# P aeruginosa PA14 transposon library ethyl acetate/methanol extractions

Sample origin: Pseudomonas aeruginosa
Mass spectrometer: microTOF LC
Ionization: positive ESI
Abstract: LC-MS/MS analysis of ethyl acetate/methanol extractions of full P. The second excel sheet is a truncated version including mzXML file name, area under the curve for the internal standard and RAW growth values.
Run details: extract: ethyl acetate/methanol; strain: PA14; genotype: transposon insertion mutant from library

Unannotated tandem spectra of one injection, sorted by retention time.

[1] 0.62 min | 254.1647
| Product m/z | INTENSITY |
| ---: | ---: |
| 209.1441 | 27 |
| 206.0475 | 24 |
| 197.1228 | 64 |
| 196.1160 | 182 |
| 195.1124 | 1000 |
| 194.1298 | 97 |
| 192.0568 | 25 |
| 168.1178 | 60 |
| 167.1192 | 249 |
| 166.1339 | 25 |
| 154.0659 | 31 |
| 126.0732 | 25 |
| 125.0712 | 141 |
| 124.0754 | 24 |
| 122.0938 | 33 |
| 99.0647 | 38 |
| 98.0600 | 53 |
| 81.0327 | 23 |

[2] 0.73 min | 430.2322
| Product m/z | INTENSITY |
| ---: | ---: |
| 332.1532 | 124 |
| 318.1619 | 89 |
| 317.1395 | 76 |
| 304.1089 | 87 |
| 283.0855 | 140 |
| 241.0858 | 87 |
| 235.0835 | 78 |
| 228.1347 | 133 |
| 213.0750 | 96 |
| 211.1045 | 138 |
| 203.1002 | 1000 |
| 194.0785 | 119 |
| 185.0940 | 145 |
| 184.1075 | 76 |
| 183.1154 | 213 |
| 158.0997 | 73 |
| 86.0979 | 83 |
| 71.0661 | 76 |

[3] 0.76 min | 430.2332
| Product m/z | INTENSITY |
| ---: | ---: |
| 332.1443 | 89 |
| 310.0848 | 79 |
| 300.1177 | 130 |
| 283.0941 | 200 |
| 282.1024 | 85 |
| 248.1607 | 74 |
| 238.0934 | 83 |
| 230.9871 | 83 |
| 228.1352 | 115 |
| 217.1221 | 98 |
| 203.1027 | 1000 |
| 200.1371 | 127 |
| 188.0602 | 93 |
| 183.1140 | 151 |
| 159.0067 | 74 |
| 141.0957 | 66 |
| 71.0608 | 70 |
| 70.0599 | 70 |

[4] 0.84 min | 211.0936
| Product m/z | INTENSITY |
| ---: | ---: |
| 197.0658 | 333 |
| 196.0629 | 655 |
| 193.0740 | 139 |
| 185.1158 | 152 |
| 183.1065 | 224 |
| 182.0843 | 212 |
| 181.0753 | 152 |
| 168.0679 | 1000 |
| 167.2150 | 85 |
| 167.0635 | 152 |
| 155.0849 | 176 |
| 154.9414 | 139 |
| 152.0550 | 182 |
| 143.0713 | 139 |
| 111.0682 | 170 |
| 103.0500 | 176 |
| 81.0442 | 121 |
| 77.0325 | 194 |

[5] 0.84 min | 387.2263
| Product m/z | INTENSITY |
| ---: | ---: |
| 354.0476 | 90 |
| 318.9929 | 90 |
| 317.7305 | 118 |
| 291.1454 | 85 |
| 289.1151 | 74 |
| 285.0975 | 79 |
| 279.1556 | 82 |
| 241.0929 | 85 |
| 188.1111 | 178 |
| 187.1080 | 1000 |
| 181.0966 | 164 |
| 173.1296 | 425 |
| 169.1212 | 74 |
| 158.0839 | 74 |
| 138.0537 | 71 |
| 123.8573 | 68 |
| 95.0834 | 74 |
| 86.0955 | 197 |

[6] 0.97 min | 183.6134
| Product m/z | INTENSITY |
| ---: | ---: |
| 162.1082 | 42 |
| 154.9738 | 39 |
| 149.0979 | 46 |
| 124.0347 | 50 |
| 116.9436 | 44 |
| 116.0604 | 42 |
| 111.0703 | 101 |
| 110.0696 | 1000 |
| 94.0544 | 35 |
| 93.0408 | 149 |
| 86.1014 | 42 |
| 83.0561 | 66 |
| 70.0596 | 66 |

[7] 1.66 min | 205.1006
| Product m/z | INTENSITY |
| ---: | ---: |
| 188.0700 | 125 |
| 171.0621 | 49 |
| 170.0580 | 323 |
| 160.0804 | 57 |
| 159.0901 | 114 |
| 147.0630 | 138 |
| 146.0605 | 1000 |
| 144.0796 | 427 |
| 143.0720 | 837 |
| 142.0650 | 271 |
| 132.0804 | 128 |
| 130.0655 | 232 |
| 119.0691 | 91 |
| 118.0649 | 831 |
| 117.0580 | 332 |
| 116.0547 | 123 |
| 115.0547 | 293 |
| 91.0532 | 247 |

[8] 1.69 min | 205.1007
| Product m/z | INTENSITY |
| ---: | ---: |
| 189.0693 | 55 |
| 188.0748 | 88 |
| 170.0594 | 304 |
| 160.0768 | 54 |
| 159.0904 | 234 |
| 147.0642 | 139 |
| 146.0597 | 1000 |
| 145.0813 | 93 |
| 144.0795 | 417 |
| 143.0724 | 642 |
| 142.0638 | 271 |
| 132.0835 | 135 |
| 130.0636 | 151 |
| 119.0666 | 83 |
| 118.0648 | 563 |
| 117.0600 | 225 |
| 115.0541 | 330 |
| 91.0523 | 115 |

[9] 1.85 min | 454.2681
| Product m/z | INTENSITY |
| ---: | ---: |
| 383.9789 | 74 |
| 339.1912 | 70 |
| 337.1831 | 147 |
| 293.0519 | 66 |
| 254.1511 | 99 |
| 253.1259 | 66 |
| 240.1326 | 205 |
| 235.1523 | 89 |
| 229.0750 | 72 |
| 215.1391 | 1000 |
| 195.1165 | 121 |
| 180.0762 | 101 |
| 177.0876 | 68 |
| 169.1430 | 68 |
| 167.1152 | 68 |
| 126.0518 | 66 |
| 116.0673 | 125 |
| 84.0631 | 72 |

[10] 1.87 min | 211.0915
| Product m/z | INTENSITY |
| ---: | ---: |
| 198.0658 | 76 |
| 197.0674 | 253 |
| 196.0630 | 810 |
| 185.0954 | 30 |
| 184.1546 | 35 |
| 184.0931 | 199 |
| 183.0911 | 605 |
| 182.0863 | 96 |
| 181.0746 | 71 |
| 180.0689 | 33 |
| 179.0593 | 104 |
| 169.0720 | 136 |
| 168.0676 | 1000 |
| 167.0641 | 44 |
| 153.0439 | 29 |
| 144.0719 | 28 |
| 132.0615 | 27 |
| 120.0914 | 24 |

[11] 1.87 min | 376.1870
| Product m/z | INTENSITY |
| ---: | ---: |
| 313.1971 | 594 |
| 312.1920 | 1000 |
| 294.1786 | 352 |
| 240.1407 | 232 |
| 239.1413 | 423 |
| 229.1551 | 897 |
| 222.0947 | 148 |
| 218.0867 | 181 |
| 199.0768 | 235 |
| 182.0532 | 194 |
| 181.0984 | 223 |
| 154.1024 | 145 |
| 153.1016 | 419 |
| 130.0476 | 152 |
| 125.0679 | 345 |
| 102.0496 | 187 |
| 86.0955 | 271 |
| 70.0657 | 206 |

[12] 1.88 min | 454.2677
| Product m/z | INTENSITY |
| ---: | ---: |
| 383.2800 | 111 |
| 374.1383 | 140 |
| 362.2141 | 127 |
| 337.1870 | 108 |
| 279.1346 | 172 |
| 257.1108 | 108 |
| 253.1463 | 111 |
| 240.1341 | 252 |
| 229.1507 | 118 |
| 227.0521 | 111 |
| 216.1382 | 162 |
| 215.1417 | 653 |
| 199.0717 | 108 |
| 181.0825 | 124 |
| 180.0775 | 1000 |
| 156.0789 | 115 |
| 134.0737 | 169 |
| 129.1003 | 111 |

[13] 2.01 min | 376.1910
| Product m/z | INTENSITY |
| ---: | ---: |
| 312.1980 | 369 |
| 280.1396 | 113 |
| 279.1336 | 424 |
| 234.1326 | 94 |
| 233.1268 | 1000 |
| 229.1580 | 324 |
| 205.0975 | 96 |
| 183.0737 | 102 |
| 155.0789 | 234 |
| 153.0967 | 90 |
| 137.0792 | 96 |
| 136.0775 | 684 |
| 125.0670 | 191 |
| 119.0531 | 104 |
| 116.0715 | 242 |
| 91.0501 | 96 |
| 86.0957 | 268 |
| 84.0440 | 115 |

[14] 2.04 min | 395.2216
| Product m/z | INTENSITY |
| ---: | ---: |
| 345.1676 | 49 |
| 328.1459 | 52 |
| 314.1725 | 110 |
| 267.1240 | 77 |
| 266.1257 | 467 |
| 249.0998 | 185 |
| 238.1335 | 56 |
| 221.1023 | 66 |
| 217.1179 | 288 |
| 208.1082 | 51 |
| 198.1332 | 85 |
| 197.1287 | 1000 |
| 169.1335 | 77 |
| 155.0921 | 414 |
| 111.0726 | 48 |
| 110.0718 | 380 |
| 86.0943 | 68 |
| 70.0643 | 58 |

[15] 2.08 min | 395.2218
| Product m/z | INTENSITY |
| ---: | ---: |
| 346.1510 | 170 |
| 345.1665 | 152 |
| 328.1429 | 125 |
| 322.1777 | 120 |
| 314.1635 | 111 |
| 276.1772 | 111 |
| 267.1224 | 282 |
| 266.1269 | 1000 |
| 249.0945 | 442 |
| 248.1118 | 214 |
| 244.1697 | 307 |
| 221.1020 | 108 |
| 217.1186 | 811 |
| 212.1029 | 118 |
| 207.1289 | 307 |
| 155.0900 | 339 |
| 110.0712 | 727 |
| 70.0632 | 194 |

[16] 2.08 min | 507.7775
| Product m/z | INTENSITY |
| ---: | ---: |
| 491.2386 | 140 |
| 474.2051 | 298 |
| 473.2251 | 123 |
| 364.1730 | 99 |
| 363.1801 | 221 |
| 346.1539 | 165 |
| 345.1682 | 238 |
| 328.6785 | 104 |
| 328.1810 | 106 |
| 314.1704 | 563 |
| 266.1266 | 394 |
| 235.1179 | 96 |
| 217.1175 | 1000 |
| 209.0897 | 95 |
| 191.0810 | 151 |
| 180.1126 | 103 |
| 155.0929 | 160 |
| 110.0697 | 100 |

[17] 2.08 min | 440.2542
| Product m/z | INTENSITY |
| ---: | ---: |
| 327.1659 | 233 |
| 326.1964 | 62 |
| 310.1399 | 113 |
| 244.1617 | 75 |
| 230.1134 | 236 |
| 229.1557 | 325 |
| 227.1073 | 65 |
| 213.0953 | 181 |
| 212.1030 | 1000 |
| 211.1439 | 156 |
| 196.0602 | 279 |
| 195.0750 | 217 |
| 184.1059 | 294 |
| 183.1485 | 143 |
| 171.0763 | 166 |
| 167.0813 | 195 |
| 116.0725 | 125 |
| 86.0952 | 127 |

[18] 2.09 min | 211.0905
| Product m/z | INTENSITY |
| ---: | ---: |
| 199.0720 | 33 |
| 198.0780 | 74 |
| 197.0713 | 1000 |
| 196.0637 | 301 |
| 186.0975 | 28 |
| 185.1003 | 22 |
| 184.0924 | 31 |
| 183.0909 | 295 |
| 182.0850 | 48 |
| 180.0661 | 36 |
| 179.0588 | 103 |
| 173.0734 | 32 |
| 169.0733 | 149 |
| 168.8067 | 22 |
| 168.0674 | 570 |
| 152.0540 | 42 |
| 143.0639 | 22 |
| 128.0421 | 22 |

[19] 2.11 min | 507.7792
| Product m/z | INTENSITY |
| ---: | ---: |
| 476.2562 | 102 |
| 474.2104 | 195 |
| 473.2260 | 125 |
| 363.1767 | 250 |
| 346.1550 | 216 |
| 345.1676 | 247 |
| 328.1812 | 148 |
| 315.1768 | 95 |
| 314.1714 | 554 |
| 266.1255 | 340 |
| 237.1168 | 144 |
| 235.1200 | 129 |
| 218.1244 | 92 |
| 217.1195 | 1000 |
| 208.1105 | 183 |
| 191.0832 | 157 |
| 155.0941 | 116 |
| 110.0706 | 300 |

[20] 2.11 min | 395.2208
| Product m/z | INTENSITY |
| ---: | ---: |
| 363.1755 | 492 |
| 294.1779 | 193 |
| 284.1550 | 200 |
| 266.1228 | 725 |
| 249.1044 | 262 |
| 248.1092 | 341 |
| 246.1216 | 171 |
| 245.1111 | 833 |
| 244.1360 | 229 |
| 223.1539 | 190 |
| 221.0990 | 171 |
| 217.1196 | 613 |
| 211.1432 | 203 |
| 155.0908 | 400 |
| 129.1041 | 308 |
| 111.0753 | 200 |
| 110.0720 | 1000 |
| 70.0599 | 213 |

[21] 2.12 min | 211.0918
| Product m/z | INTENSITY |
| ---: | ---: |
| 211.0888 | 605 |
| 198.0723 | 101 |
| 197.0698 | 1000 |
| 196.0629 | 351 |
| 193.0778 | 34 |
| 184.0934 | 58 |
| 183.0924 | 352 |
| 182.0764 | 39 |
| 181.0734 | 41 |
| 179.0641 | 193 |
| 169.0721 | 134 |
| 168.0680 | 557 |
| 154.0741 | 45 |
| 144.0646 | 33 |
| 138.1291 | 31 |
| 131.0603 | 23 |
| 100.0253 | 24 |
| 70.0652 | 29 |

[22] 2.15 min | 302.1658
| Product m/z | INTENSITY |
| ---: | ---: |
| 261.1240 | 130 |
| 245.1401 | 126 |
| 244.1257 | 327 |
| 234.1304 | 128 |
| 233.1303 | 422 |
| 227.1032 | 608 |
| 198.1294 | 134 |
| 197.1284 | 655 |
| 170.1367 | 178 |
| 169.1323 | 1000 |
| 147.0745 | 254 |
| 137.0740 | 201 |
| 136.0764 | 909 |
| 130.0500 | 233 |
| 91.0562 | 201 |
| 84.0440 | 298 |
| 72.0802 | 243 |
| 70.0661 | 521 |

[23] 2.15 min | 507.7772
| Product m/z | INTENSITY |
| ---: | ---: |
| 474.2036 | 209 |
| 386.7327 | 136 |
| 363.1728 | 167 |
| 328.6860 | 153 |
| 328.1712 | 243 |
| 314.1779 | 435 |
| 276.1190 | 158 |
| 266.1216 | 257 |
| 244.1287 | 266 |
| 235.1176 | 251 |
| 233.0978 | 195 |
| 229.1608 | 203 |
| 217.1192 | 1000 |
| 216.1416 | 136 |
| 213.1238 | 342 |
| 209.0953 | 147 |
| 183.1470 | 141 |
| 136.0782 | 189 |

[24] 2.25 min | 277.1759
| Product m/z | INTENSITY |
| ---: | ---: |
| 264.2027 | 213 |
| 244.1322 | 401 |
| 227.1077 | 178 |
| 212.1494 | 108 |
| 211.1466 | 948 |
| 184.1600 | 111 |
| 183.1498 | 1000 |
| 170.1324 | 147 |
| 169.1322 | 963 |
| 167.1523 | 93 |
| 147.0806 | 210 |
| 142.1156 | 98 |
| 130.0496 | 354 |
| 101.0734 | 128 |
| 98.0572 | 135 |
| 86.0952 | 147 |
| 85.0461 | 106 |
| 70.0642 | 653 |

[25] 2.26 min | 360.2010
| Product m/z | INTENSITY |
| ---: | ---: |
| 312.2196 | 60 |
| 247.1122 | 52 |
| 239.1280 | 69 |
| 231.1623 | 71 |
| 230.1543 | 128 |
| 229.1555 | 1000 |
| 217.1327 | 96 |
| 201.1055 | 136 |
| 181.0884 | 69 |
| 170.1177 | 61 |
| 166.0815 | 93 |
| 132.0973 | 49 |
| 125.0664 | 52 |
| 120.0821 | 84 |
| 115.0466 | 51 |
| 106.0481 | 60 |
| 104.0533 | 61 |
| 86.0971 | 107 |

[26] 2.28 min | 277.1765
| Product m/z | INTENSITY |
| ---: | ---: |
| 244.1298 | 526 |
| 227.1031 | 547 |
| 212.1519 | 209 |
| 211.1470 | 709 |
| 197.1255 | 316 |
| 195.1107 | 235 |
| 194.1437 | 184 |
| 184.1440 | 184 |
| 183.1472 | 581 |
| 169.1337 | 573 |
| 166.1344 | 214 |
| 147.0815 | 423 |
| 130.0489 | 530 |
| 115.0878 | 256 |
| 87.0982 | 231 |
| 86.0946 | 239 |
| 84.0434 | 1000 |
| 70.0619 | 688 |

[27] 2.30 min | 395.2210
| Product m/z | INTENSITY |
| ---: | ---: |
| 363.1894 | 114 |
| 339.2010 | 117 |
| 322.1957 | 105 |
| 314.1707 | 215 |
| 267.1231 | 130 |
| 266.1263 | 1000 |
| 249.1020 | 220 |
| 248.1126 | 104 |
| 244.1633 | 127 |
| 221.0987 | 110 |
| 217.1187 | 734 |
| 209.1033 | 115 |
| 181.1004 | 202 |
| 156.0900 | 104 |
| 155.0919 | 810 |
| 110.0711 | 660 |
| 84.0441 | 107 |
| 70.0638 | 107 |

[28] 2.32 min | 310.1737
| Product m/z | INTENSITY |
| ---: | ---: |
| 300.1719 | 148 |
| 255.1129 | 39 |
| 245.1610 | 132 |
| 244.1661 | 1000 |
| 227.1378 | 53 |
| 226.1539 | 231 |
| 218.1367 | 78 |
| 217.1338 | 539 |
| 209.1324 | 92 |
| 153.0995 | 43 |
| 148.1146 | 36 |
| 147.1126 | 430 |
| 130.0861 | 133 |
| 129.1051 | 69 |
| 120.0814 | 270 |
| 104.0522 | 104 |
| 84.0791 | 216 |
| 70.0634 | 165 |

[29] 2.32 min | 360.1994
| Product m/z | INTENSITY |
| ---: | ---: |
| 312.1930 | 22 |
| 263.1393 | 82 |
| 230.1590 | 202 |
| 229.1560 | 1000 |
| 217.1334 | 37 |
| 201.1076 | 41 |
| 183.1502 | 54 |
| 181.0949 | 60 |
| 120.0861 | 27 |
| 104.0516 | 65 |
| 86.0956 | 34 |
| 70.0641 | 114 |

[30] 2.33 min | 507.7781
| Product m/z | INTENSITY |
| ---: | ---: |
| 491.2336 | 167 |
| 475.2161 | 107 |
| 474.2085 | 327 |
| 473.2219 | 113 |
| 363.1759 | 252 |
| 346.1532 | 263 |
| 345.1680 | 108 |
| 328.1838 | 190 |
| 314.1733 | 472 |
| 312.1901 | 172 |
| 266.1275 | 267 |
| 229.1538 | 116 |
| 217.1188 | 1000 |
| 209.0908 | 151 |
| 191.0822 | 129 |
| 183.1486 | 129 |
| 181.0922 | 116 |
| 110.0672 | 107 |

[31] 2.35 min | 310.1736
| Product m/z | INTENSITY |
| ---: | ---: |
| 300.1709 | 187 |
| 246.1599 | 47 |
| 245.1581 | 112 |
| 244.1668 | 1000 |
| 227.1303 | 45 |
| 226.1564 | 267 |
| 218.1310 | 36 |
| 217.1334 | 306 |
| 209.1298 | 37 |
| 153.0999 | 38 |
| 147.1129 | 433 |
| 130.0876 | 150 |
| 129.1014 | 58 |
| 121.0853 | 38 |
| 120.0819 | 286 |
| 104.0520 | 121 |
| 84.0785 | 169 |
| 70.0634 | 335 |

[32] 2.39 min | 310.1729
| Product m/z | INTENSITY |
| ---: | ---: |
| 308.1322 | 65 |
| 300.1652 | 65 |
| 263.1411 | 110 |
| 245.1598 | 124 |
| 244.1648 | 1000 |
| 227.1570 | 97 |
| 226.1541 | 143 |
| 218.1324 | 83 |
| 217.1327 | 272 |
| 216.1225 | 60 |
| 185.0726 | 72 |
| 154.0707 | 64 |
| 147.1135 | 400 |
| 130.0865 | 93 |
| 120.0882 | 83 |
| 104.0504 | 128 |
| 84.0789 | 136 |
| 70.0604 | 259 |

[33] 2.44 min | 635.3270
| Product m/z | INTENSITY |
| ---: | ---: |
| 427.2556 | 40 |
| 360.1865 | 47 |
| 341.1798 | 165 |
| 316.1740 | 45 |
| 315.1739 | 133 |
| 314.1708 | 1000 |
| 296.1568 | 133 |
| 277.0834 | 50 |
| 267.1230 | 46 |
| 263.1414 | 47 |
| 245.1326 | 63 |
| 244.1365 | 50 |
| 229.1531 | 46 |
| 217.1189 | 477 |
| 211.1429 | 107 |
| 199.1080 | 45 |
| 181.0970 | 60 |
| 167.1120 | 53 |

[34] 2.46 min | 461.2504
| Product m/z | INTENSITY |
| ---: | ---: |
| 361.1944 | 232 |
| 360.1936 | 809 |
| 264.1419 | 133 |
| 263.1397 | 1000 |
| 230.1606 | 143 |
| 229.1542 | 737 |
| 223.1599 | 70 |
| 205.0987 | 157 |
| 201.1162 | 89 |
| 197.1290 | 283 |
| 195.1129 | 82 |
| 183.1464 | 85 |
| 170.1391 | 81 |
| 169.1308 | 457 |
| 167.1192 | 66 |
| 157.1005 | 267 |
| 98.0561 | 77 |
| 70.0637 | 247 |

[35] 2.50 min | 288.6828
| Product m/z | INTENSITY |
| ---: | ---: |
| 252.0987 | 154 |
| 251.1494 | 315 |
| 233.1433 | 107 |
| 229.1604 | 167 |
| 224.1584 | 182 |
| 223.1548 | 771 |
| 206.1328 | 122 |
| 202.1141 | 99 |
| 179.1379 | 206 |
| 178.1336 | 688 |
| 166.0628 | 92 |
| 116.0687 | 280 |
| 111.0725 | 128 |
| 110.0709 | 1000 |
| 95.0592 | 131 |
| 86.0941 | 188 |
| 83.0571 | 124 |
| 70.0623 | 214 |

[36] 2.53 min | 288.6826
| Product m/z | INTENSITY |
| ---: | ---: |
| 252.1605 | 35 |
| 251.1501 | 284 |
| 224.1571 | 74 |
| 223.1562 | 457 |
| 206.1304 | 79 |
| 181.1084 | 33 |
| 179.1335 | 88 |
| 178.1341 | 655 |
| 138.0629 | 43 |
| 121.0363 | 33 |
| 116.0712 | 188 |
| 111.0736 | 67 |
| 110.0714 | 1000 |
| 93.0436 | 41 |
| 86.0967 | 99 |
| 83.0593 | 40 |
| 81.0462 | 51 |
| 70.0649 | 111 |

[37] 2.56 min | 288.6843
| Product m/z | INTENSITY |
| ---: | ---: |
| 252.1529 | 30 |
| 251.1522 | 208 |
| 224.1608 | 103 |
| 223.1555 | 620 |
| 206.1306 | 45 |
| 180.1462 | 25 |
| 179.1348 | 50 |
| 178.1341 | 781 |
| 161.1101 | 26 |
| 138.0655 | 28 |
| 116.0717 | 140 |
| 111.0734 | 71 |
| 110.0716 | 1000 |
| 95.0594 | 54 |
| 93.0462 | 39 |
| 86.0940 | 23 |
| 83.0584 | 55 |
| 70.0636 | 71 |

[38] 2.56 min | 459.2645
| Product m/z | INTENSITY |
| ---: | ---: |
| 361.1943 | 106 |
| 360.1909 | 598 |
| 264.1452 | 114 |
| 263.1403 | 1000 |
| 251.1463 | 23 |
| 229.1587 | 38 |
| 197.1291 | 139 |
| 195.1121 | 36 |
| 170.1380 | 30 |
| 169.1345 | 234 |
| 166.0860 | 36 |
| 98.0587 | 73 |
| 70.0636 | 49 |

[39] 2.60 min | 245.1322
| Product m/z | INTENSITY |
| ---: | ---: |
| 245.1336 | 279 |
| 217.1356 | 121 |
| 186.0899 | 174 |
| 173.1102 | 145 |
| 172.1068 | 206 |
| 155.0762 | 389 |
| 154.0745 | 1000 |
| 153.0670 | 496 |
| 150.0156 | 91 |
| 139.0820 | 86 |
| 126.0736 | 96 |
| 120.0833 | 528 |
| 114.0575 | 83 |
| 112.0312 | 158 |
| 105.0686 | 145 |
| 103.0546 | 91 |
| 98.0610 | 244 |
| 70.0652 | 105 |

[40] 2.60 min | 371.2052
| Product m/z | INTENSITY |
| ---: | ---: |
| 303.1568 | 90 |
| 302.1534 | 201 |
| 285.1844 | 106 |
| 252.1316 | 206 |
| 240.1724 | 150 |
| 234.0985 | 118 |
| 230.1147 | 150 |
| 227.1234 | 118 |
| 217.1336 | 102 |
| 213.0910 | 256 |
| 188.1409 | 111 |
| 186.1063 | 120 |
| 183.1518 | 240 |
| 164.0868 | 92 |
| 155.0828 | 709 |
| 127.0881 | 213 |
| 120.0792 | 1000 |
| 70.0623 | 162 |

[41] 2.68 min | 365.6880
| Product m/z | INTENSITY |
| ---: | ---: |
| 281.0872 | 40 |
| 263.1311 | 65 |
| 244.1654 | 727 |
| 226.1587 | 119 |
| 217.1321 | 383 |
| 215.0995 | 57 |
| 210.1284 | 43 |
| 209.1244 | 40 |
| 167.0823 | 1000 |
| 147.1104 | 252 |
| 131.0966 | 47 |
| 130.0916 | 75 |
| 122.0618 | 95 |
| 120.0740 | 62 |
| 104.0528 | 63 |
| 86.0913 | 39 |
| 84.0790 | 139 |
| 70.0650 | 64 |

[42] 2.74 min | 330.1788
| Product m/z | INTENSITY |
| ---: | ---: |
| 299.1552 | 202 |
| 298.1563 | 656 |
| 270.1610 | 488 |
| 245.1298 | 399 |
| 227.1027 | 265 |
| 218.1365 | 154 |
| 217.1312 | 773 |
| 199.1172 | 298 |
| 183.1158 | 232 |
| 169.0948 | 1000 |
| 152.0942 | 261 |
| 141.1018 | 499 |
| 139.0818 | 154 |
| 137.0767 | 165 |
| 120.0794 | 503 |
| 84.0396 | 169 |
| 72.0813 | 246 |
| 70.0624 | 330 |

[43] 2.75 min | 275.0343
| Product m/z | INTENSITY |
| ---: | ---: |
| 275.0312 | 1000 |
| 260.0046 | 67 |
| 242.0543 | 65 |
| 232.0158 | 92 |
| 201.1116 | 62 |
| 199.0989 | 72 |
| 185.0728 | 58 |
| 174.0475 | 81 |
| 172.0853 | 69 |
| 155.9960 | 76 |
| 140.9675 | 139 |
| 137.0074 | 92 |
| 124.0136 | 120 |
| 123.0148 | 99 |
| 122.0834 | 90 |
| 112.0207 | 67 |
| 105.0723 | 58 |
| 98.0083 | 69 |

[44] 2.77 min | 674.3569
| Product m/z | INTENSITY |
| ---: | ---: |
| 557.2643 | 191 |
| 527.2784 | 542 |
| 524.2785 | 159 |
| 430.2309 | 299 |
| 419.7219 | 171 |
| 416.2254 | 163 |
| 270.1439 | 287 |
| 244.1317 | 303 |
| 229.1604 | 347 |
| 226.1220 | 207 |
| 217.1375 | 1000 |
| 211.1385 | 327 |
| 203.1072 | 183 |
| 173.0922 | 351 |
| 166.0848 | 331 |
| 121.0810 | 151 |
| 120.0844 | 275 |
| 70.0651 | 195 |

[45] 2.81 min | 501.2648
| Product m/z | INTENSITY |
| ---: | ---: |
| 338.2380 | 125 |
| 337.2151 | 308 |
| 329.1815 | 215 |
| 305.1109 | 125 |
| 251.1379 | 150 |
| 245.1297 | 229 |
| 233.1321 | 373 |
| 231.1186 | 180 |
| 230.1126 | 1000 |
| 229.1075 | 172 |
| 226.1215 | 134 |
| 217.1213 | 196 |
| 213.0888 | 411 |
| 183.1447 | 202 |
| 172.1103 | 142 |
| 155.0822 | 163 |
| 136.0689 | 153 |
| 86.0937 | 210 |

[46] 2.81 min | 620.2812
| Product m/z | INTENSITY |
| ---: | ---: |
| 376.1663 | 122 |
| 360.1944 | 181 |
| 358.1552 | 122 |
| 294.1592 | 130 |
| 263.1433 | 198 |
| 261.0954 | 120 |
| 251.1485 | 144 |
| 246.1342 | 240 |
| 245.1244 | 465 |
| 233.0957 | 213 |
| 229.1544 | 161 |
| 223.1571 | 115 |
| 218.1307 | 149 |
| 217.1341 | 1000 |
| 213.1202 | 105 |
| 185.0904 | 247 |
| 181.0755 | 210 |
| 180.0775 | 122 |

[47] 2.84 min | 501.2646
| Product m/z | INTENSITY |
| ---: | ---: |
| 476.2506 | 127 |
| 365.2144 | 140 |
| 337.2252 | 261 |
| 301.1971 | 203 |
| 261.1249 | 261 |
| 252.1365 | 186 |
| 240.1716 | 172 |
| 233.1264 | 183 |
| 230.1133 | 1000 |
| 229.0976 | 114 |
| 224.1444 | 111 |
| 217.1307 | 209 |
| 213.0879 | 386 |
| 183.1474 | 284 |
| 155.0824 | 524 |
| 136.0767 | 266 |
| 133.0610 | 142 |
| 70.0635 | 146 |

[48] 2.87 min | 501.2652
| Product m/z | INTENSITY |
| ---: | ---: |
| 476.2515 | 70 |
| 387.1982 | 79 |
| 365.2193 | 158 |
| 337.2225 | 366 |
| 302.1580 | 81 |
| 301.1909 | 116 |
| 261.1263 | 128 |
| 252.1325 | 163 |
| 245.1309 | 113 |
| 233.1275 | 123 |
| 231.1154 | 140 |
| 230.1141 | 1000 |
| 217.1348 | 205 |
| 213.0879 | 302 |
| 183.1509 | 254 |
| 155.0833 | 366 |
| 136.0737 | 98 |
| 70.0638 | 116 |

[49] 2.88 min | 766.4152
| Product m/z | INTENSITY |
| ---: | ---: |
| 594.3231 | 95 |
| 531.2969 | 41 |
| 530.2947 | 177 |
| 399.2039 | 39 |
| 376.2184 | 81 |
| 365.2193 | 100 |
| 338.2255 | 46 |
| 337.2234 | 121 |
| 302.1501 | 125 |
| 284.1384 | 48 |
| 252.1363 | 70 |
| 245.1289 | 55 |
| 230.1498 | 162 |
| 229.1551 | 1000 |
| 183.1490 | 71 |
| 155.0816 | 210 |
| 127.0879 | 40 |
| 70.0639 | 40 |

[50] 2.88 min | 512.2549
| Product m/z | INTENSITY |
| ---: | ---: |
| 502.2739 | 164 |
| 387.2058 | 232 |
| 386.2314 | 246 |
| 361.6812 | 136 |
| 359.2101 | 317 |
| 323.6899 | 126 |
| 302.1657 | 140 |
| 263.1415 | 133 |
| 245.1385 | 167 |
| 233.1248 | 334 |
| 230.1156 | 201 |
| 229.1511 | 304 |
| 217.1324 | 1000 |
| 155.0812 | 150 |
| 136.0753 | 522 |
| 120.0769 | 184 |
| 119.9938 | 150 |
| 70.0567 | 177 |

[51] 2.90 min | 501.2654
| Product m/z | INTENSITY |
| ---: | ---: |
| 365.2227 | 181 |
| 337.2231 | 321 |
| 261.1272 | 169 |
| 252.1343 | 387 |
| 240.1752 | 164 |
| 233.1290 | 399 |
| 231.1115 | 122 |
| 230.1135 | 1000 |
| 229.0987 | 459 |
| 217.1342 | 233 |
| 213.0850 | 272 |
| 204.1412 | 172 |
| 184.0741 | 250 |
| 183.1492 | 478 |
| 155.0809 | 460 |
| 136.0748 | 269 |
| 133.0600 | 159 |
| 120.0792 | 261 |

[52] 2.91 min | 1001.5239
| Product m/z | INTENSITY |
| ---: | ---: |
| 1001.5126 | 468 |
| 772.3969 | 181 |
| 595.3252 | 208 |
| 594.3189 | 540 |
| 408.1846 | 109 |
| 390.1810 | 117 |
| 366.2211 | 122 |
| 365.2193 | 448 |
| 338.2233 | 143 |
| 337.2230 | 1000 |
| 261.1239 | 222 |
| 252.1349 | 382 |
| 240.1735 | 130 |
| 233.1314 | 218 |
| 230.1140 | 646 |
| 229.1537 | 125 |
| 183.1501 | 117 |
| 155.0830 | 179 |

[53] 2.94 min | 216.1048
| Product m/z | INTENSITY |
| ---: | ---: |
| 199.0955 | 269 |
| 198.0918 | 1000 |
| 196.0837 | 84 |
| 186.0567 | 239 |
| 184.0757 | 312 |
| 183.0681 | 813 |
| 182.0953 | 134 |
| 175.0659 | 74 |
| 172.0738 | 272 |
| 171.0670 | 64 |
| 170.0583 | 73 |
| 167.0720 | 89 |
| 162.0532 | 227 |
| 159.0676 | 195 |
| 152.0521 | 50 |
| 146.0558 | 127 |
| 144.0825 | 84 |
| 131.0673 | 77 |

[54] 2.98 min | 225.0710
| Product m/z | INTENSITY |
| ---: | ---: |
| 208.0543 | 60 |
| 207.0555 | 198 |
| 198.0842 | 21 |
| 183.0582 | 21 |
| 182.1538 | 21 |
| 182.0764 | 23 |
| 181.0744 | 56 |
| 180.0678 | 190 |
| 179.0609 | 1000 |
| 171.0539 | 26 |
| 154.0607 | 35 |
| 153.0364 | 50 |
| 152.0465 | 63 |
| 129.0468 | 21 |
| 112.0785 | 23 |

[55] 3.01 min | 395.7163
| Product m/z | INTENSITY |
| ---: | ---: |
| 371.2054 | 158 |
| 318.1420 | 158 |
| 274.1486 | 126 |
| 261.1217 | 558 |
| 252.1321 | 103 |
| 245.1286 | 511 |
| 233.1269 | 458 |
| 229.1528 | 224 |
| 218.1456 | 118 |
| 217.1324 | 660 |
| 161.0713 | 110 |
| 155.0820 | 326 |
| 148.0750 | 121 |
| 137.0763 | 80 |
| 136.0745 | 1000 |
| 120.0801 | 387 |
| 119.0507 | 83 |
| 70.0625 | 336 |

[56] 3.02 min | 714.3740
| Product m/z | INTENSITY |
| ---: | ---: |
| 427.6726 | 121 |
| 391.2074 | 127 |
| 384.2167 | 130 |
| 347.1700 | 137 |
| 337.2169 | 205 |
| 261.1210 | 176 |
| 252.1333 | 156 |
| 245.1228 | 195 |
| 244.1312 | 1000 |
| 233.1239 | 121 |
| 229.1564 | 150 |
| 217.1345 | 182 |
| 215.1398 | 121 |
| 184.1547 | 199 |
| 155.0852 | 176 |
| 147.0731 | 241 |
| 120.0775 | 121 |
| 86.0956 | 280 |

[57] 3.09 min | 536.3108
| Product m/z | INTENSITY |
| ---: | ---: |
| 402.6993 | 82 |
| 380.1289 | 91 |
| 327.2029 | 261 |
| 326.2106 | 760 |
| 320.6685 | 93 |
| 310.1524 | 82 |
| 271.1730 | 89 |
| 245.1178 | 117 |
| 244.1309 | 93 |
| 230.1681 | 214 |
| 229.1543 | 1000 |
| 226.0732 | 84 |
| 198.1049 | 84 |
| 195.1194 | 89 |
| 194.1115 | 84 |
| 183.1093 | 177 |
| 178.0813 | 96 |
| 167.1129 | 79 |

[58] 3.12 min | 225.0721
| Product m/z | INTENSITY |
| ---: | ---: |
| 212.0559 | 20 |
| 208.0583 | 132 |
| 207.0566 | 251 |
| 197.0714 | 96 |
| 196.0905 | 21 |
| 185.0463 | 29 |
| 181.0736 | 70 |
| 180.0627 | 160 |
| 179.0605 | 1000 |
| 178.0340 | 50 |
| 171.0632 | 22 |
| 170.0568 | 24 |
| 153.0421 | 25 |
| 152.0513 | 50 |
| 120.0393 | 31 |
| 77.0325 | 22 |

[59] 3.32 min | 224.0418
| Product m/z | INTENSITY |
| ---: | ---: |
| 212.0597 | 40 |
| 207.0558 | 428 |
| 197.0760 | 58 |
| 180.0658 | 283 |
| 179.0598 | 1000 |
| 178.9415 | 27 |
| 178.0357 | 81 |
| 171.0581 | 30 |
| 170.0561 | 50 |
| 154.0508 | 25 |
| 153.0490 | 59 |
| 152.0563 | 48 |
| 151.0397 | 53 |
| 138.9689 | 20 |
| 131.0306 | 38 |
| 129.0464 | 33 |
| 120.0466 | 47 |
| 118.0950 | 23 |

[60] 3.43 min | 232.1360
| Product m/z | INTENSITY |
| ---: | ---: |
| 232.1369 | 765 |
| 230.1567 | 102 |
| 214.1240 | 55 |
| 188.0673 | 86 |
| 186.0886 | 721 |
| 177.0705 | 47 |
| 176.0700 | 84 |
| 175.0627 | 234 |
| 173.0836 | 127 |
| 172.0737 | 318 |
| 162.0548 | 213 |
| 160.0709 | 179 |
| 159.0666 | 1000 |
| 158.0605 | 180 |
| 156.0787 | 47 |
| 147.0625 | 60 |
| 144.0488 | 49 |
| 130.0291 | 52 |

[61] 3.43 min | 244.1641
| Product m/z | INTENSITY |
| ---: | ---: |
| 244.1663 | 1000 |
| 242.1437 | 166 |
| 216.1066 | 111 |
| 196.0791 | 95 |
| 188.0761 | 62 |
| 185.0984 | 62 |
| 184.0766 | 99 |
| 183.0661 | 81 |
| 176.0711 | 81 |
| 175.0706 | 81 |
| 173.0790 | 139 |
| 172.0769 | 383 |
| 162.0542 | 187 |
| 160.0776 | 136 |
| 159.0672 | 420 |
| 158.0623 | 104 |
| 132.0467 | 67 |
| 121.0711 | 67 |

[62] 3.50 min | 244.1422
| Product m/z | INTENSITY |
| ---: | ---: |
| 242.1519 | 119 |
| 216.1077 | 103 |
| 212.1048 | 105 |
| 198.0938 | 190 |
| 197.0866 | 169 |
| 185.0807 | 248 |
| 184.0758 | 446 |
| 183.0701 | 171 |
| 176.0734 | 254 |
| 175.0647 | 579 |
| 174.0628 | 139 |
| 173.0831 | 143 |
| 172.0762 | 814 |
| 162.0550 | 446 |
| 160.0753 | 234 |
| 159.0677 | 1000 |
| 158.0618 | 317 |
| 146.0576 | 137 |

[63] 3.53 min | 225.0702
| Product m/z | INTENSITY |
| ---: | ---: |
| 208.0592 | 67 |
| 207.0561 | 375 |
| 197.0697 | 39 |
| 181.0731 | 22 |
| 180.0652 | 189 |
| 179.0613 | 1000 |
| 170.0601 | 28 |
| 153.0472 | 26 |
| 152.0487 | 56 |

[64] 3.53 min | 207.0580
| Product m/z | INTENSITY |
| ---: | ---: |
| 205.1153 | 68 |
| 197.0772 | 107 |
| 180.0692 | 138 |
| 179.0604 | 1000 |
| 178.0219 | 85 |
| 171.0665 | 56 |
| 170.0554 | 87 |
| 150.0488 | 76 |
| 133.0522 | 62 |
| 130.0377 | 166 |
| 129.0464 | 73 |
| 102.0431 | 59 |

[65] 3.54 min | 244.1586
| Product m/z | INTENSITY |
| ---: | ---: |
| 242.1532 | 297 |
| 212.1047 | 95 |
| 200.0929 | 73 |
| 197.0828 | 142 |
| 188.0733 | 118 |
| 186.0599 | 267 |
| 185.0824 | 217 |
| 184.0775 | 1000 |
| 175.0616 | 258 |
| 173.0815 | 230 |
| 172.0738 | 245 |
| 171.0665 | 97 |
| 170.0611 | 161 |
| 162.0562 | 84 |
| 160.0777 | 258 |
| 159.0688 | 869 |
| 158.0643 | 75 |
| 146.0602 | 157 |

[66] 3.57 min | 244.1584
| Product m/z | INTENSITY |
| ---: | ---: |
| 242.1530 | 244 |
| 213.1043 | 95 |
| 200.1076 | 125 |
| 198.0835 | 90 |
| 188.0673 | 117 |
| 186.0884 | 149 |
| 185.0840 | 135 |
| 184.0759 | 525 |
| 183.0714 | 130 |
| 176.0655 | 93 |
| 174.0555 | 111 |
| 172.0745 | 382 |
| 168.0783 | 151 |
| 160.0727 | 263 |
| 159.0675 | 1000 |
| 158.0580 | 226 |
| 146.0677 | 88 |
| 144.0335 | 85 |

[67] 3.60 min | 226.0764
| Product m/z | INTENSITY |
| ---: | ---: |
| 226.0737 | 38 |
| 212.0567 | 133 |
| 209.0598 | 33 |
| 208.0620 | 63 |
| 207.0555 | 474 |
| 197.0665 | 26 |
| 186.0997 | 27 |
| 184.0648 | 51 |
| 183.0562 | 47 |
| 181.0673 | 92 |
| 180.0673 | 870 |
| 179.0600 | 1000 |
| 171.0584 | 29 |
| 170.0595 | 38 |
| 159.0662 | 35 |
| 154.0725 | 24 |
| 153.0538 | 45 |
| 152.0468 | 87 |

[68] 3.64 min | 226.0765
| Product m/z | INTENSITY |
| ---: | ---: |
| 212.0553 | 118 |
| 209.0690 | 38 |
| 208.0656 | 65 |
| 207.0562 | 163 |
| 197.0715 | 52 |
| 186.1044 | 50 |
| 186.0417 | 32 |
| 182.0745 | 32 |
| 181.0703 | 355 |
| 180.0676 | 849 |
| 179.0593 | 1000 |
| 171.0500 | 26 |
| 170.0574 | 38 |
| 167.0720 | 32 |
| 154.0630 | 27 |
| 152.0606 | 28 |

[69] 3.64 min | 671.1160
| Product m/z | INTENSITY |
| ---: | ---: |
| 595.3195 | 20 |
| 349.0447 | 70 |
| 348.0526 | 182 |
| 347.0508 | 1000 |
| 315.9990 | 24 |
| 303.0540 | 48 |
| 271.0581 | 28 |
| 269.0794 | 83 |
| 250.7184 | 21 |
| 248.0911 | 23 |
| 246.9980 | 35 |
| 246.0045 | 216 |
| 242.0605 | 21 |
| 168.0122 | 31 |

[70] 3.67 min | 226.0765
| Product m/z | INTENSITY |
| ---: | ---: |
| 213.0646 | 21 |
| 212.0580 | 145 |
| 208.0644 | 46 |
| 207.0549 | 78 |
| 197.0710 | 22 |
| 184.0602 | 36 |
| 181.0712 | 137 |
| 180.0688 | 1000 |
| 179.0609 | 506 |
| 170.0600 | 67 |
| 154.0517 | 23 |
| 153.0573 | 78 |
| 152.0492 | 78 |

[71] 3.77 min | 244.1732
| Product m/z | INTENSITY |
| ---: | ---: |
| 244.1709 | 1000 |
| 242.1547 | 50 |
| 197.0889 | 7 |
| 186.0737 | 11 |
| 185.0833 | 23 |
| 184.0762 | 49 |
| 175.0607 | 15 |
| 174.0847 | 7 |
| 173.0816 | 23 |
| 172.0767 | 116 |
| 168.0842 | 8 |
| 160.0711 | 89 |
| 159.0683 | 345 |
| 158.0612 | 35 |
| 148.0232 | 7 |
| 146.0565 | 13 |
| 130.0671 | 8 |

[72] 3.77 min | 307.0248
| Product m/z | INTENSITY |
| ---: | ---: |
| 305.1925 | 126 |
| 287.1860 | 250 |
| 286.1819 | 598 |
| 263.0087 | 219 |
| 262.0219 | 118 |
| 261.0130 | 683 |
| 226.1211 | 129 |
| 221.9835 | 169 |
| 219.9888 | 615 |
| 204.0256 | 112 |
| 203.0281 | 1000 |
| 198.0899 | 219 |
| 176.0650 | 155 |
| 175.0370 | 177 |
| 174.0555 | 155 |
| 159.0696 | 259 |
| 158.0566 | 118 |
| 147.0709 | 166 |

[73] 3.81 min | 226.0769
| Product m/z | INTENSITY |
| ---: | ---: |
| 212.0551 | 185 |
| 208.0633 | 35 |
| 207.0576 | 31 |
| 184.0650 | 34 |
| 181.0715 | 254 |
| 180.0674 | 1000 |
| 179.0598 | 496 |
| 153.0552 | 25 |
| 152.0439 | 21 |

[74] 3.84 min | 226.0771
| Product m/z | INTENSITY |
| ---: | ---: |
| 213.0582 | 39 |
| 212.0587 | 79 |
| 208.0607 | 36 |
| 207.0549 | 23 |
| 184.0627 | 54 |
| 183.0578 | 38 |
| 181.0716 | 243 |
| 180.0673 | 1000 |
| 179.0605 | 401 |
| 153.0560 | 43 |
